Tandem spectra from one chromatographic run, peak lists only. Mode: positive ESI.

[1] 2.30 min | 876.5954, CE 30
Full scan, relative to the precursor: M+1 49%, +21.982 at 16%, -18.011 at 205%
86.0969 (8), 92.1051 (8), 138.8567 (6), 184.0732 (100), 377.7380 (7), 618.3135 (8)

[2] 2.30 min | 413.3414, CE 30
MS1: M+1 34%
59.0612 (88), 97.1015 (31), 178.7947 (26), 210.7749 (24), 309.2154 (28), 413.3401 (100)

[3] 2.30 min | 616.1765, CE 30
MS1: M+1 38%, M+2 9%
52.9059 (26), 92.0998 (46), 92.1058 (100), 97.9436 (27), 225.7771 (34), 255.1219 (33), 557.1540 (45), 616.1735 (70)

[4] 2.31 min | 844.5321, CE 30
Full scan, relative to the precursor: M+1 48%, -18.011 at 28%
77.1104 (12), 92.0632 (13), 98.9952 (14), 141.1071 (12), 184.0736 (100), 296.1451 (14), 400.0644 (14), 715.5750 (16)

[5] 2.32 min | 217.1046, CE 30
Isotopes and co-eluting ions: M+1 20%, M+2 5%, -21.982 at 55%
64.9125 (4), 80.1162 (5), 88.8799 (5), 92.1028 (8), 114.0916 (10), 156.8713 (5), 194.0099 (8), 217.1047 (100)

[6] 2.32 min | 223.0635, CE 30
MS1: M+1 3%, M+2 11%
52.0604 (23), 53.0437 (19), 59.8952 (16), 92.1038 (100), 107.0486 (27), 149.0232 (62)

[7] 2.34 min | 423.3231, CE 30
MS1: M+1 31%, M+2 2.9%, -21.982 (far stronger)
59.0612 (58), 92.1002 (52), 310.8118 (23), 423.3219 (100)

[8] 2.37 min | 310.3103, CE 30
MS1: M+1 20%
69.0705 (31), 81.0704 (27), 83.0861 (36), 92.1011 (47), 97.1018 (34), 111.1174 (27), 114.0920 (30), 135.1165 (35), 275.2721 (28), 310.3094 (100)

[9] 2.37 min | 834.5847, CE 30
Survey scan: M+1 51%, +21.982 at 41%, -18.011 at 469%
86.0970 (8), 92.1044 (9), 184.0732 (100), 300.3272 (5), 344.2521 (5)

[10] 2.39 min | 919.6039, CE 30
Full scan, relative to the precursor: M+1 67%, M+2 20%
92.1008 (96), 92.1056 (100), 197.9863 (94), 249.0898 (86), 458.7845 (84), 716.2508 (86)

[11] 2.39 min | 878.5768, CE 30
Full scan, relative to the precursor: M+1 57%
92.1039 (42), 163.1111 (40), 184.0736 (67), 219.1747 (26), 387.3013 (31), 415.1754 (100), 471.2375 (38), 527.2991 (65), 619.2852 (29), 791.3729 (30)

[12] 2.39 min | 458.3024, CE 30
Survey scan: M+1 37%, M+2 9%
59.0612 (47), 92.1013 (22), 92.1062 (16), 174.0316 (35), 175.0149 (21), 185.9987 (14), 192.0413 (100), 254.1894 (13), 321.7790 (14), 400.2496 (32)

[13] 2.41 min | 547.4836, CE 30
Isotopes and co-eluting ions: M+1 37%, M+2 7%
57.0708 (27), 59.0613 (7), 91.9161 (4), 137.0595 (37), 175.1111 (21), 195.8416 (4), 282.2786 (100), 299.3055 (49)

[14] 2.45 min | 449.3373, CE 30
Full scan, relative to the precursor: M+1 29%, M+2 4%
59.0612 (100)

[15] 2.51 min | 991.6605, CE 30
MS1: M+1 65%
81.9225 (18), 92.1030 (100), 146.0588 (20), 471.1465 (26), 538.8853 (29)

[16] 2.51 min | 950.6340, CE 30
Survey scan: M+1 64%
85.0290 (22), 219.1740 (12), 221.1183 (18), 259.1688 (100), 267.1236 (10), 415.1743 (11), 543.2911 (14), 599.3584 (12), 691.3452 (10), 747.4053 (9)

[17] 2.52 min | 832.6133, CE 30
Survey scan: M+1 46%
86.0972 (4), 184.0731 (100)

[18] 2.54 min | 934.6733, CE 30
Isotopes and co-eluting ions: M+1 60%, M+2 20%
92.1011 (15), 92.1074 (8), 164.0661 (4), 180.0827 (5), 184.0732 (100), 334.9117 (5), 727.8179 (6)

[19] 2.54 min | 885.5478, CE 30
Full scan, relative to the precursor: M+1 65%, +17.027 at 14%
92.1036 (100), 184.0732 (66), 341.3081 (53), 597.4667 (44), 604.6215 (50), 690.1418 (48)

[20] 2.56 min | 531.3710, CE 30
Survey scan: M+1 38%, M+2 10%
59.0612 (100)

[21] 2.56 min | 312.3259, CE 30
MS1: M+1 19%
63.9558 (11), 92.1015 (13), 92.9149 (12), 312.3251 (100)

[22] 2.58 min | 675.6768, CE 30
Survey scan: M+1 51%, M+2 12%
52.0831 (26), 75.0231 (29), 92.1005 (62), 92.1055 (62), 184.0731 (100), 185.0748 (36), 203.8924 (33), 338.3399 (51), 578.9778 (38), 594.0355 (33)

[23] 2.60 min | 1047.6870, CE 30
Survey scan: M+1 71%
75.8712 (86), 78.3322 (100), 92.1032 (95), 99.7490 (76), 110.3136 (92), 118.3976 (91), 120.6140 (91), 160.3195 (91), 217.2955 (95), 438.3539 (94)

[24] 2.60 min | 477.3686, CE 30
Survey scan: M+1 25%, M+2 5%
59.0612 (100), 89.3316 (4), 157.3704 (4), 252.5192 (5), 254.1197 (5)

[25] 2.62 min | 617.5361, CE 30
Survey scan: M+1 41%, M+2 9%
59.0612 (100), 92.1041 (5)

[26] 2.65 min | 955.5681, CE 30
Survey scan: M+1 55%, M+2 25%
82.9380 (7), 92.1039 (35), 100.0150 (8), 141.1632 (7), 400.6883 (9), 825.8226 (10), 955.5666 (100)

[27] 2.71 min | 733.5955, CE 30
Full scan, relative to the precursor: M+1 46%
92.1000 (17), 92.1061 (15), 182.8520 (9), 184.0732 (100), 255.9011 (8), 546.9429 (9), 575.6589 (8), 715.5071 (8)

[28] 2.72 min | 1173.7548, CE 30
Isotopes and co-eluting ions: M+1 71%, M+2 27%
198.7907 (86), 528.2087 (79), 547.4501 (78), 759.7238 (100), 882.8549 (92), 1014.0974 (83)

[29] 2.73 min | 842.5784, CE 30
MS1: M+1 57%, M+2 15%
59.0612 (100), 92.1042 (16), 123.9496 (7), 184.0734 (27), 264.2952 (9), 281.1381 (9), 339.2886 (11), 359.2322 (9)

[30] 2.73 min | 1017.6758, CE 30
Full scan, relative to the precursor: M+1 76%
92.1016 (100), 168.9674 (67), 481.8764 (63), 557.9963 (76), 664.2506 (72), 680.4158 (78)

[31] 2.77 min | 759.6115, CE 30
59.0611 (17), 92.1029 (65), 161.9333 (16), 184.0731 (100), 188.0117 (16), 241.8769 (18), 282.9481 (18)

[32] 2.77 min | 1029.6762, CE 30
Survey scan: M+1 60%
92.1026 (100), 174.9372 (58), 592.7866 (52), 926.1311 (63)

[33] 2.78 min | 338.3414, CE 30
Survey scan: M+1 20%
92.1045 (55), 97.1017 (45), 239.9544 (24), 240.1303 (22), 256.2622 (53), 331.6967 (23), 338.3402 (100)

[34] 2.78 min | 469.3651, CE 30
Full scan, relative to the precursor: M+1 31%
53.9472 (20), 59.0612 (100), 221.0472 (25), 292.0598 (25), 399.1429 (26)

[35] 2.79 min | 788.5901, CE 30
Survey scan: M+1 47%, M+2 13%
86.0971 (6), 95.0859 (4), 184.0732 (100), 603.5333 (14)

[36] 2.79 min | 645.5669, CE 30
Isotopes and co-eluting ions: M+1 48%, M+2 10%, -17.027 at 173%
59.0613 (100), 92.1011 (11), 280.1200 (5)

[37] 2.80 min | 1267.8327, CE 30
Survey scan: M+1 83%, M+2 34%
92.1009 (100), 92.1071 (39), 515.4345 (23), 530.1947 (21), 707.5317 (22)

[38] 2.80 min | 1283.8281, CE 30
92.1009 (100), 100.9524 (37), 107.0664 (45), 171.1183 (40), 184.0715 (39), 192.1904 (42), 311.0444 (42), 1100.9958 (50)

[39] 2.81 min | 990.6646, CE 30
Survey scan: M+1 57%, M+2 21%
75.0112 (26), 92.1021 (96), 219.1743 (68), 471.2000 (100), 538.0701 (37)

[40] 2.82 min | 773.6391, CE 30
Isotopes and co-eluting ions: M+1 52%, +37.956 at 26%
59.0612 (100), 92.1041 (83), 184.0727 (64), 714.2205 (26)

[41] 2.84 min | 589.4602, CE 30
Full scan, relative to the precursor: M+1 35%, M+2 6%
59.0612 (100), 71.9515 (4), 72.0323 (4), 260.8284 (5), 351.8227 (5), 409.3147 (6)

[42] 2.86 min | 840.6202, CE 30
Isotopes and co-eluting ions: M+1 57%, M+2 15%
86.0970 (5), 184.0733 (100)

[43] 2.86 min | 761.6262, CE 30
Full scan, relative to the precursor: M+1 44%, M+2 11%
86.0969 (5), 184.0732 (100)

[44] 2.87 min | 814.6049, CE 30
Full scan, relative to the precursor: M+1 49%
86.0970 (6), 184.0733 (100), 629.5499 (11)

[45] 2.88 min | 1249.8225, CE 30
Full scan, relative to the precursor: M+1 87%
92.1003 (100), 92.1067 (64), 197.1780 (33), 411.3960 (31), 536.2208 (30)

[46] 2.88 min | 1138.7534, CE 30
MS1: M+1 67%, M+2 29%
81.9049 (44), 92.1000 (71), 92.1059 (100), 116.9126 (37), 511.3413 (44), 563.2258 (76), 694.2975 (44), 1105.0693 (60)

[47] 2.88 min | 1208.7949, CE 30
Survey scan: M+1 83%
92.1034 (21), 201.0913 (38), 215.1430 (10), 219.1751 (20), 257.1527 (44), 259.1689 (100), 342.0635 (10), 783.4291 (12)

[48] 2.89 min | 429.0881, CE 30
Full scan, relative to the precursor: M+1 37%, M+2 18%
59.0612 (31), 71.0865 (12), 73.0475 (33), 91.0577 (49), 149.0443 (17), 163.1115 (18), 165.0908 (64), 167.0561 (32), 237.9875 (12), 359.0284 (100)

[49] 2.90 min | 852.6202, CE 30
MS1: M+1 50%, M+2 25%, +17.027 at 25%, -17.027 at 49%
66.0931 (16), 90.0058 (15), 92.1001 (45), 92.1063 (50), 184.0733 (100), 312.0160 (16)

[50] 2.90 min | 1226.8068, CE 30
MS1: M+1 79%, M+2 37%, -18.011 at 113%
92.1022 (20), 179.8967 (18), 209.1166 (25), 219.1751 (20), 237.1116 (100), 259.1699 (18), 293.1733 (29), 478.0355 (18), 736.3414 (20), 957.0013 (18)

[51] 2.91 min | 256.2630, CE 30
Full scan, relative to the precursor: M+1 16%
57.9766 (13), 134.8648 (12), 256.2627 (100)

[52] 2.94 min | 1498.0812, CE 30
125.0003 (5), 184.0733 (100), 185.0763 (7)

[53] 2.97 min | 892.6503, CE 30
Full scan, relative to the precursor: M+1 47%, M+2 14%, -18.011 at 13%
86.0970 (8), 92.1056 (5), 124.9998 (6), 184.0733 (100)

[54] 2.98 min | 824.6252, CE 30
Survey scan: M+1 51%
59.0612 (4), 86.0970 (6), 184.0732 (100)

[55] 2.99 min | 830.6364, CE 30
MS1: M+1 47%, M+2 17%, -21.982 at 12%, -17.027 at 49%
86.0969 (8), 92.0992 (5), 92.1052 (9), 146.9816 (5), 184.0732 (100), 647.4977 (10)

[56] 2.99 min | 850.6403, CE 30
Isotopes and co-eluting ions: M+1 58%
86.0970 (6), 184.0732 (100)

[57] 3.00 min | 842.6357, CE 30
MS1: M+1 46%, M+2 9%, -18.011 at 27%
86.0970 (7), 92.1021 (5), 184.0732 (100)

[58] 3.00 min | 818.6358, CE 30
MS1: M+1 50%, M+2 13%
86.0970 (6), 184.0731 (100)

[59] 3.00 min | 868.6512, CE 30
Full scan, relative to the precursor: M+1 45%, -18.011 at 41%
86.0970 (6), 184.0732 (100)

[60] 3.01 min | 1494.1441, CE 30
184.0732 (100), 185.0759 (11), 280.1272 (6), 520.1740 (6), 775.2333 (6), 1399.9601 (7)

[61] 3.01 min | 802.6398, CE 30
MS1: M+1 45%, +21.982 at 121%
86.0969 (9), 145.9027 (6), 172.1164 (5), 184.0733 (100), 195.2485 (5), 502.5844 (5)

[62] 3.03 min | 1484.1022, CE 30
184.0733 (100), 230.2117 (8), 320.2221 (8), 498.8849 (8), 554.9892 (8), 613.9546 (9), 652.9881 (10), 760.5687 (8), 1014.1866 (10), 1311.5717 (9)

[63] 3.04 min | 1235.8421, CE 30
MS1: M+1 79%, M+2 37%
92.1046 (100), 166.0877 (26), 253.2855 (31), 280.9340 (30), 320.9510 (35), 493.1366 (32), 654.5087 (34), 900.7312 (35)

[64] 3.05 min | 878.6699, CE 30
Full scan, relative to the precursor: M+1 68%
92.1003 (6), 92.1066 (5), 184.0733 (100), 793.4182 (4)

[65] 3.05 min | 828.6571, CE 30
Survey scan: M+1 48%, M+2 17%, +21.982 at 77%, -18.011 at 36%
92.1029 (19), 184.0730 (100), 190.1269 (4), 192.1106 (4), 226.9251 (5), 663.2186 (5), 724.6855 (5)

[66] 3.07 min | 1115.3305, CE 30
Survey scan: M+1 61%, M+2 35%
78.6057 (36), 88.1378 (35), 88.4913 (40), 92.1034 (100), 120.3647 (39), 896.3153 (66)

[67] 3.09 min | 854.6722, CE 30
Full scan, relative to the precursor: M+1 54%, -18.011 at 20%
86.0970 (5), 184.0733 (100)

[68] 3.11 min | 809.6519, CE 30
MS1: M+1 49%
86.0970 (7), 124.9999 (4), 184.0733 (100)

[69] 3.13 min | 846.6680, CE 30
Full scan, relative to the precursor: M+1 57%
86.0972 (6), 92.1012 (4), 184.0733 (100)

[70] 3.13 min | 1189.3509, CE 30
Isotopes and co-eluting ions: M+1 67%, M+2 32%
423.1045 (76), 436.3015 (74), 509.8531 (84), 679.0854 (100), 1126.4397 (81)

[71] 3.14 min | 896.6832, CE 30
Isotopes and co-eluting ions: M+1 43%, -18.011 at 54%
74.0333 (13), 86.0965 (18), 86.8923 (15), 96.0339 (15), 171.0378 (15), 181.9102 (15), 184.0731 (100), 543.3444 (16)

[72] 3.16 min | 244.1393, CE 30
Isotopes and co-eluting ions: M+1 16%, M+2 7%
101.0088 (36), 101.9503 (12), 119.0191 (100), 124.0246 (14), 137.0294 (28), 142.0349 (70), 160.0455 (16), 161.0658 (98), 179.0760 (49), 184.0819 (7)

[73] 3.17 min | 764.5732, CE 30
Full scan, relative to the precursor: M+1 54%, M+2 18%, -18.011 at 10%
60.0816 (4), 102.1281 (100)

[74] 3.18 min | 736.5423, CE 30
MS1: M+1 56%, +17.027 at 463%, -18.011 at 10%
61.9060 (12), 74.0972 (100), 92.1017 (45), 92.1072 (17), 179.0997 (12), 183.1094 (12), 230.2204 (14), 328.3311 (14), 559.9291 (14), 685.3455 (14)

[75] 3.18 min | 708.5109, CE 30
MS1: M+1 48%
59.0616 (40), 62.0354 (42), 87.0549 (42), 130.1682 (39), 495.2646 (100), 506.2359 (49), 551.3259 (77), 562.4037 (47), 607.3917 (59)

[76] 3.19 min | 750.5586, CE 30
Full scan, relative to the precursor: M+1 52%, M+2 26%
88.1126 (100)

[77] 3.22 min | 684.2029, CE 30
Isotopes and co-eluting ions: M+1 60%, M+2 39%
66.0561 (27), 92.1042 (100), 94.1229 (29), 359.0275 (45), 389.8591 (33), 591.6121 (34)

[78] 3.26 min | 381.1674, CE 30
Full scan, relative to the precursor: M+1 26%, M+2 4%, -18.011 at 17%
92.1014 (73), 201.0054 (22), 225.2186 (20), 381.1644 (100)

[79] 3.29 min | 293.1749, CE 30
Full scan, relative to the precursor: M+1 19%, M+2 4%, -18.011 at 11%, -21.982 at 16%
92.1016 (44), 101.0599 (15), 167.1241 (16), 237.1122 (18), 293.1739 (100)

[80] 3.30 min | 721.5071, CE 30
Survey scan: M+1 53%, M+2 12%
59.0612 (100), 92.1037 (32), 123.8369 (10), 221.8851 (10), 268.9927 (9), 280.1761 (9)

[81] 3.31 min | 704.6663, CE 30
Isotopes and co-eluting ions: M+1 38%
58.9921 (8), 59.0613 (100), 92.1009 (20), 140.9290 (10), 184.0732 (54), 185.0758 (12), 232.0522 (11)

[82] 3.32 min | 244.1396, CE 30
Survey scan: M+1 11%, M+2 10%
92.1012 (13), 101.0088 (25), 101.9503 (12), 119.0191 (100), 137.0296 (25), 142.0349 (61), 160.0456 (15), 161.0656 (83), 179.0760 (44), 179.9573 (12)

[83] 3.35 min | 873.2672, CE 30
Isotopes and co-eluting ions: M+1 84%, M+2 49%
92.1029 (100), 122.9377 (36), 235.1572 (46), 430.3091 (44), 671.1706 (41)

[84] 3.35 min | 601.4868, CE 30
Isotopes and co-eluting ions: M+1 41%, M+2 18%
54.5828 (82), 64.6898 (73), 69.6960 (76), 71.7436 (80), 78.2415 (84), 79.2150 (83), 108.0195 (85), 175.7749 (98), 235.8244 (100), 254.0675 (87)

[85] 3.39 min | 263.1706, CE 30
92.1055 (11), 101.0093 (18), 101.9502 (25), 119.0192 (71), 132.1384 (100), 137.0295 (16), 146.1534 (9), 161.0413 (8), 161.0658 (76), 179.0757 (28)

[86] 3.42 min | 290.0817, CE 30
169.0862 (12), 169.9170 (5), 183.1145 (5), 187.9763 (26), 205.9876 (100), 246.0181 (10), 248.0340 (8)

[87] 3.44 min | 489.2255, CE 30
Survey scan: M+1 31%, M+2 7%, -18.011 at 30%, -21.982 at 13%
57.9410 (14), 59.0612 (46), 61.9801 (15), 92.0995 (19), 92.1049 (44), 141.0418 (18), 251.8717 (18), 275.1478 (16), 478.4956 (18), 489.2223 (100)

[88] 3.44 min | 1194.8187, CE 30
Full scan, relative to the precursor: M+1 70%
87.1146 (92), 129.9983 (92), 321.9109 (100), 503.9030 (98)

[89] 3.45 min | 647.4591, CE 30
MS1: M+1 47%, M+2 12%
92.1001 (14), 92.1050 (36), 92.9608 (15), 347.1756 (16), 441.2916 (18), 468.8190 (15), 609.0859 (20), 647.4572 (100)

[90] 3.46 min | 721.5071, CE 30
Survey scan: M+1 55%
59.0613 (100), 86.9492 (12), 92.1026 (38), 236.8296 (14), 272.1931 (14), 604.0736 (14)

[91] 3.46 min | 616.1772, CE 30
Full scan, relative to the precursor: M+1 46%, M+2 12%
92.1046 (72), 117.0014 (41), 172.1801 (45), 202.9761 (51), 481.4073 (52), 557.1599 (62), 616.1744 (100)

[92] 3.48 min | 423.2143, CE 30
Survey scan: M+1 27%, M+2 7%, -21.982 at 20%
92.1041 (38), 97.8730 (29), 156.0657 (31), 184.0168 (32), 333.7118 (41), 423.2118 (100)

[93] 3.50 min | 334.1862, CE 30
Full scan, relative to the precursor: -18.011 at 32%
52.3449 (100), 54.0777 (93), 59.7423 (85), 99.0448 (92), 106.5084 (91)

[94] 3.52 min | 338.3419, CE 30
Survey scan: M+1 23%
69.0706 (26), 71.0862 (19), 83.0861 (27), 92.1044 (62), 95.0864 (18), 97.1018 (28), 109.1013 (26), 109.1226 (17), 256.2637 (54), 338.3403 (100)

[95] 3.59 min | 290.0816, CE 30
169.0861 (8), 187.9769 (21), 205.9875 (100), 242.2474 (4), 246.0182 (15), 248.0350 (7)

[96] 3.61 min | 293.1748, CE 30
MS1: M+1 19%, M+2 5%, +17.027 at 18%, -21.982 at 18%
92.1008 (13), 92.1055 (18), 101.0597 (13), 237.1112 (17), 251.9843 (12), 257.8621 (11), 293.1738 (100)

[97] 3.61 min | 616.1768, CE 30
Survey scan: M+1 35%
92.1012 (100), 92.1064 (61), 112.0852 (34), 372.8724 (39), 616.1746 (63)

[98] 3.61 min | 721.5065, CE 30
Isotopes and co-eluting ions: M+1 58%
59.0613 (100), 92.1040 (44), 248.9498 (22), 309.8419 (20), 590.8768 (25)

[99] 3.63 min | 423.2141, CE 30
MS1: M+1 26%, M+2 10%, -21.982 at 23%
59.0612 (58), 92.1030 (100), 117.8707 (51), 141.9126 (58), 307.9218 (59), 325.8224 (57), 404.4612 (68), 423.2198 (98)

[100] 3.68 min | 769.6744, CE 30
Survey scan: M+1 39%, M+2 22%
56.9701 (20), 92.1031 (100), 184.0733 (57), 217.1134 (24), 229.0018 (50), 386.0246 (25), 701.2166 (27), 752.9986 (29)

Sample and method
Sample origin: Homo sapiens
Instrument: Thermo Q Exactive Orbitrap
Sample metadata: method: lipidomics, positive mode; extract: MeOH:MeCN:H2O (5:3:2); material: cultured CD34+-derived reticulocytes
Project: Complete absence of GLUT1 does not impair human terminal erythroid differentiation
